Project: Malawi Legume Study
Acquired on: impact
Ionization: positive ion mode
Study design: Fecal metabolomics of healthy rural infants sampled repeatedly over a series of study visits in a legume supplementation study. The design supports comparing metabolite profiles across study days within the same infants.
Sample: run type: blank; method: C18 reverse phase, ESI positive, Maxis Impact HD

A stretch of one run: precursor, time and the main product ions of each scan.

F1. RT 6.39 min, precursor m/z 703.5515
strong (>30%): 184.074
medium (5-30%): 644.004
weak (<5%): 80.948 124.999 160.051 232.039 282.087 377.152 439.866 483.952 502.506 643.909 644.055 645.030 675.018 681.001 687.898 701.506

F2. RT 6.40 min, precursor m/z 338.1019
strong (>30%): 151.097 225.122 258.971 268.047 297.101 300.968 304.904 313.953 326.119 335.976 336.325

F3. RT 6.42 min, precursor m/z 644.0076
strong (>30%): 644.010
medium (5-30%): 131.971 302.970
weak (<5%): 90.976 124.939 137.007 240.964 286.989 322.228 357.227 359.042 371.181 380.281 419.191 437.835 438.851 460.784 480.397

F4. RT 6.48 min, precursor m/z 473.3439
strong (>30%): 473.345
medium (5-30%): 80.948 117.088 133.103 134.939 251.012 292.913 322.378 337.023 349.101 355.218 376.888 381.168 383.080 384.183 395.099 408.970 432.746

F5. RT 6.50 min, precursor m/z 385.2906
strong (>30%): 385.292
medium (5-30%): 210.905 224.898 244.928 267.163 276.091 283.189 288.950 295.899 303.185 324.334 339.831 348.106 363.004

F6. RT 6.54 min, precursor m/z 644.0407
strong (>30%): 269.104 339.213 360.795 364.315 380.251 415.991 469.145 471.430 495.108 540.011 542.503 543.979 565.598 573.029 595.469 606.834 640.492 641.004

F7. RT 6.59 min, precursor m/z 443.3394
strong (>30%): 443.334
medium (5-30%): 136.919 184.948 190.046 208.945 252.034 271.818 292.876 297.202 332.886 343.204 344.247 376.732 392.141 416.309 421.105 433.312 441.228

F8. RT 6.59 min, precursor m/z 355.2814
strong (>30%): 355.284
medium (5-30%): 75.021 77.004 80.947 90.977 98.103 113.080 131.089 215.020 220.938 272.064 293.102 305.078 311.992 314.181 331.212 332.310 339.179

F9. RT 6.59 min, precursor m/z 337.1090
strong (>30%): 94.041 118.894 183.967 192.891 196.982 213.107 248.957 274.001 277.215 281.230 292.129 299.018 310.955 313.195 333.172 335.263

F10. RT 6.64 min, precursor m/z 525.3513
strong (>30%): 341.304 525.354
medium (5-30%): 152.030 160.941 184.071 215.151 227.173 233.172 247.248 260.054 313.202 379.250 416.441 429.251 446.881 467.190 477.310 508.313

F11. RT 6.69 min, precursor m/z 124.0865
strong (>30%): 124.088
medium (5-30%): 83.011

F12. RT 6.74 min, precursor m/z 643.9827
strong (>30%): 224.943 225.015 226.949 260.087 313.270 420.971 437.204 459.292 475.249 500.744 530.876 539.624 541.143 592.690 600.122 612.296 615.275 625.183

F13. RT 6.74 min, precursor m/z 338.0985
strong (>30%): 83.021 132.949 200.956 227.031 237.164 242.281 260.044 270.227 272.000 298.906 310.947 313.961 319.988

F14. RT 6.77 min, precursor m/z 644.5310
strong (>30%): 644.529
medium (5-30%): 189.129 201.947 221.972 241.151 243.022 255.063 274.094 274.912 359.100 370.984 400.029 442.731 559.921 564.079 607.284 641.508 641.567

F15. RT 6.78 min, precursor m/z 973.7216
strong (>30%): 264.270 265.275 630.628 631.628
medium (5-30%): 81.070 252.263 282.280 479.322 507.015 646.595 648.622 780.398 835.689 919.117 954.733 955.740 956.750 970.582

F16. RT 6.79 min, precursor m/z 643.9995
strong (>30%): 81.072 120.990 271.249 332.259 465.243 467.982 484.189 508.841 516.807 525.276 567.032 575.020 599.708 602.097 616.851 618.779 621.036 641.357

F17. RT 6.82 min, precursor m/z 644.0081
strong (>30%): 644.016
medium (5-30%): 134.922 168.929 190.969 207.000 306.258 313.278 327.031 328.034 437.131 438.911 562.802 597.036 599.527 602.024 605.152 610.045 622.012

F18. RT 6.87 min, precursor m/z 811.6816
strong (>30%): 184.074 264.269 282.277
medium (5-30%): 124.997 185.078 186.084 251.966 252.269 265.274 283.284 338.230 474.653 614.598 630.617 631.607 792.625 792.680 793.684

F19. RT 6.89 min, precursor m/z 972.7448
strong (>30%): 264.268 265.277 630.621 631.626 954.733
medium (5-30%): 190.059 252.272 266.024 282.284 386.814 494.273 509.059 542.469 629.617 632.641 649.626 952.721 955.725

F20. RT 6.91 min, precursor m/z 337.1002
strong (>30%): 337.104
medium (5-30%): 84.962 140.073 179.008 199.085 200.958 301.296 308.907 312.823 314.863 319.273 335.262
weak (<5%): 208.917 296.965

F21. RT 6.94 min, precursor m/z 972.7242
strong (>30%): 264.268
medium (5-30%): 101.033 144.100 185.990 265.275 282.278 305.013 339.747 612.619 629.581 630.627 631.625 648.615 733.517 785.626 845.997 954.722 955.718

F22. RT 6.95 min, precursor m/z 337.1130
strong (>30%): 109.028 132.004 133.087 135.003 137.877 208.956 240.214 250.128 303.305 326.252 335.084 335.168

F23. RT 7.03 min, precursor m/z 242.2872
strong (>30%): 242.286
medium (5-30%): 80.946 84.960 85.105 198.959

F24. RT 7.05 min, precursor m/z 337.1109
strong (>30%): 117.059 156.986 161.124 162.009 176.069 218.874 238.887 255.995 271.234 308.906 315.161 330.752 332.739

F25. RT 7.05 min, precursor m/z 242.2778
strong (>30%): 85.099 159.097 195.911 197.014 201.182 201.920 215.037

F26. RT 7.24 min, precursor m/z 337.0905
strong (>30%): 83.085 86.097 95.085 181.156 184.076 234.201 273.883 278.251 310.881 335.176 335.215

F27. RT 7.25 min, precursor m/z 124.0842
strong (>30%): 124.087
medium (5-30%): 83.065
weak (<5%): 99.947

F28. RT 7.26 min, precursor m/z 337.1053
strong (>30%): 337.108
medium (5-30%): 80.947 190.956 244.003 261.068 273.137 307.226 313.185 321.197
weak (<5%): 136.122 188.052 211.165 250.256 309.906

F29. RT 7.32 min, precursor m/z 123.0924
strong (>30%): 123.044 123.088

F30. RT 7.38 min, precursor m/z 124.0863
strong (>30%): 124.088
weak (<5%): 84.041
